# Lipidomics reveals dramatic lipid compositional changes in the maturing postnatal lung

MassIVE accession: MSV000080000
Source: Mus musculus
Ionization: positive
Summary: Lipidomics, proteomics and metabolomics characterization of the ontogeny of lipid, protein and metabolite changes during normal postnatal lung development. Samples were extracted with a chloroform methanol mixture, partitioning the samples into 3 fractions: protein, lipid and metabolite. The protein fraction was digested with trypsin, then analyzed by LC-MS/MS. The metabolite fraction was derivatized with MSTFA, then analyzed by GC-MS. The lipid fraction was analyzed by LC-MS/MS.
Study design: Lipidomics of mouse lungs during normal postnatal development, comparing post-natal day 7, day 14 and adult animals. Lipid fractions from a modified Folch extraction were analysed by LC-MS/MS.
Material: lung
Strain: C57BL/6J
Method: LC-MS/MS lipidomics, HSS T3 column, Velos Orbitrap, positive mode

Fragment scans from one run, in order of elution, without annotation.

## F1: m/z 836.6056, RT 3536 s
#m/z	RelativeIntensity
184.0058	0.455
237.0464	0.024
651.5451	0.362
652.6096	0.023
653.5774	0.183
695.5615	0.097
776.6387	0.111
777.5643	1.000
778.5699	0.036
793.5227	0.071

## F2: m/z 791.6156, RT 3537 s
#m/z	RelativeIntensity
124.9992	0.035
184.0722	1.000
185.0757	0.317
186.0764	0.229
187.0800	0.026
262.2514	0.031
263.2546	0.016

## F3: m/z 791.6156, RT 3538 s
#m/z	RelativeIntensity
183.9865	1.000
184.9435	0.417
185.9748	0.287
187.0490	0.040
262.2316	0.048
263.1965	0.029
606.6277	0.063
610.6383	0.025
611.5674	0.128
629.7457	0.026

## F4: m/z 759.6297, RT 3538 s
#m/z	RelativeIntensity
184.0338	1.000
184.8250	0.033
596.6160	0.021
597.6053	0.120
618.6777	0.016
741.6187	0.165

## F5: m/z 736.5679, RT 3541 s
#m/z	RelativeIntensity
124.9989	0.016
184.0721	1.000
185.0756	0.243
186.0763	0.114
266.2825	0.075
294.3136	0.114
736.5615	0.120

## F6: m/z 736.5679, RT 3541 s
#m/z	RelativeIntensity
183.9783	1.000
184.9689	0.309
185.9418	0.121
266.2079	0.066
294.2718	0.131
391.3084	0.030
415.3185	0.016
612.5987	0.016
719.5297	0.050
736.5687	0.179

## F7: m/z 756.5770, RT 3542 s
#m/z	RelativeIntensity
146.9806	0.771
184.0719	1.000
363.2865	0.194
364.2900	0.345
365.2915	0.189
392.3224	0.265
551.4971	0.340
573.4812	0.618
615.5653	0.171
697.4703	0.363

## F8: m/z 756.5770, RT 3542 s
#m/z	RelativeIntensity
363.2534	0.057
364.2583	0.239
365.2502	0.284
366.2526	0.112
392.3053	0.313
393.2693	0.412
394.2738	0.201
615.5820	1.000
697.4761	0.356
738.5884	0.180

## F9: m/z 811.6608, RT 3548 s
#m/z	RelativeIntensity
184.0298	1.000
184.9867	0.150
627.6273	0.020
752.5410	0.051
753.6379	0.077
793.6761	0.027
794.6683	0.231

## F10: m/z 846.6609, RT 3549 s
#m/z	RelativeIntensity
184.0776	0.269
661.6156	0.780
662.3276	0.067
705.6094	1.000
706.4723	0.064
787.6405	0.078
788.6924	0.923
803.6464	0.204
804.5994	0.057
828.6641	0.148

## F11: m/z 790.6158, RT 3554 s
#m/z	RelativeIntensity
184.0051	1.000
184.9722	0.264
185.9974	0.107
605.6394	0.018

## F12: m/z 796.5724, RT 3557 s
#m/z	RelativeIntensity
91.0537	0.020
95.0850	0.037
109.1005	0.024
119.0848	0.024
124.9990	0.033
133.1001	0.021
184.0719	1.000
203.1778	0.034
369.3338	0.140
655.5610	0.281

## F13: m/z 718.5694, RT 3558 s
#m/z	RelativeIntensity
183.9842	1.000
378.2857	0.014
379.2904	0.014
478.2707	0.081
480.4055	0.015
577.5283	0.332
700.4805	0.013
718.5609	0.153

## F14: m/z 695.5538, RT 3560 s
#m/z	RelativeIntensity
311.2559	0.087
313.1897	0.140
365.2367	0.244
367.2480	0.190
385.2544	0.100
387.3357	0.190
603.5823	0.194
621.5158	0.138
677.5330	1.000
678.5370	0.091

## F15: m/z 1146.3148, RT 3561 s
#m/z	RelativeIntensity
281.0050	0.215
324.9778	0.091
341.0125	0.175
355.0005	0.449
370.9512	0.126
429.0006	0.670
445.0697	0.153
503.0657	0.228
1095.0591	0.090
1111.0942	1.000

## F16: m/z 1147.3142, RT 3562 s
#m/z	RelativeIntensity
281.0056	0.168
355.0229	0.434
356.0474	0.215
357.1317	0.167
429.0318	0.547
430.0775	0.323
431.1176	0.367
503.1353	0.200
1112.7355	0.533
1113.3645	1.000

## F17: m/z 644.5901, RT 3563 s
#m/z	RelativeIntensity
519.4271	0.033
533.4869	0.039
547.4459	0.040
553.4986	0.112
561.5070	0.053
571.4879	0.113
575.5649	0.026
589.4942	0.039
609.6359	0.029
627.5441	1.000

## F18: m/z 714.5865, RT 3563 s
#m/z	RelativeIntensity
237.0744	0.171
311.1038	0.039
364.4435	0.025
366.3674	0.043
367.3387	0.034
388.2926	0.031
533.1671	0.026
679.5991	0.108
697.5565	1.000
698.4277	0.041

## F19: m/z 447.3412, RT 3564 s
#m/z	RelativeIntensity
99.1122	0.167
141.0603	0.731
148.9993	0.058
167.0497	0.012
289.0356	1.000
307.1173	0.337
417.3386	0.016
417.9962	0.019
429.5216	0.022
431.0708	0.176

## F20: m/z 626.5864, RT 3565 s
#m/z	RelativeIntensity
262.2182	0.663
262.8698	0.038
264.2203	0.025
280.2287	0.059
406.3916	0.016
437.3830	0.025
591.5970	0.020
596.6074	0.136
608.5755	1.000
609.5538	0.028

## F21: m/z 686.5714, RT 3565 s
#m/z	RelativeIntensity
241.1813	0.019
255.1476	0.022
313.2214	0.405
321.1678	0.076
339.2391	0.141
365.2804	0.038
413.2845	0.212
651.5318	0.148
669.5139	1.000
670.2402	0.039

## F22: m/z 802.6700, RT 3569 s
#m/z	RelativeIntensity
120.9653	0.216
164.0072	0.328
184.0720	1.000
185.0755	0.060
198.0875	0.137
279.2664	0.119
519.2808	0.120
639.5631	0.060
661.5475	0.188
759.5247	0.224

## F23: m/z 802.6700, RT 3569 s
#m/z	RelativeIntensity
184.1016	0.046
386.2870	0.060
519.3386	0.031
537.3355	0.036
640.6551	1.000
661.6080	0.131
679.5919	0.076
759.5178	0.714
760.5038	0.094
784.6364	0.042

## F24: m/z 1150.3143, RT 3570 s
#m/z	RelativeIntensity
281.0711	0.085
355.0389	0.206
356.1905	0.126
357.0886	0.158
371.0720	0.082
429.2181	0.221
430.1295	0.167
431.1990	0.231
432.1198	0.127
1115.1877	1.000

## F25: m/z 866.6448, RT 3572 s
#m/z	RelativeIntensity
183.9986	1.000
184.9880	0.213
185.9980	0.063
262.0835	0.039
526.4037	0.020
580.5035	0.018
681.6008	0.287
779.5685	0.021
784.5839	0.023
807.6357	0.055

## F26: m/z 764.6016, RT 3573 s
#m/z	RelativeIntensity
124.9990	0.018
184.0722	1.000
185.0757	0.231
186.0764	0.101
764.5992	0.031

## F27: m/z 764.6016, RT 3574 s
#m/z	RelativeIntensity
184.0018	1.000
185.0174	0.271
186.0573	0.150
378.1976	0.014
526.4257	0.012
584.7454	0.010
623.5610	0.096
721.6071	0.017

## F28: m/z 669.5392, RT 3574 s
#m/z	RelativeIntensity
283.2263	0.142
311.3310	0.162
312.2670	0.125
313.2199	0.810
321.2412	0.181
339.2639	0.584
387.2324	0.147
413.2781	0.489
429.0352	0.312
651.5241	1.000

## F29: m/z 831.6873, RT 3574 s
#m/z	RelativeIntensity
184.0175	1.000
472.4799	0.013
646.6261	0.011
668.8409	0.011
669.6400	0.037
690.6547	0.014
772.5884	0.072
773.5128	0.016
801.6271	0.027
813.7562	0.127

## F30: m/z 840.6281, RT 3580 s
#m/z	RelativeIntensity
183.9697	0.813
184.9359	0.173
186.0643	0.059
655.5302	1.000
656.3199	0.025
657.6917	0.017
699.6560	0.026
742.7375	0.016
781.6079	0.056
822.7458	0.030
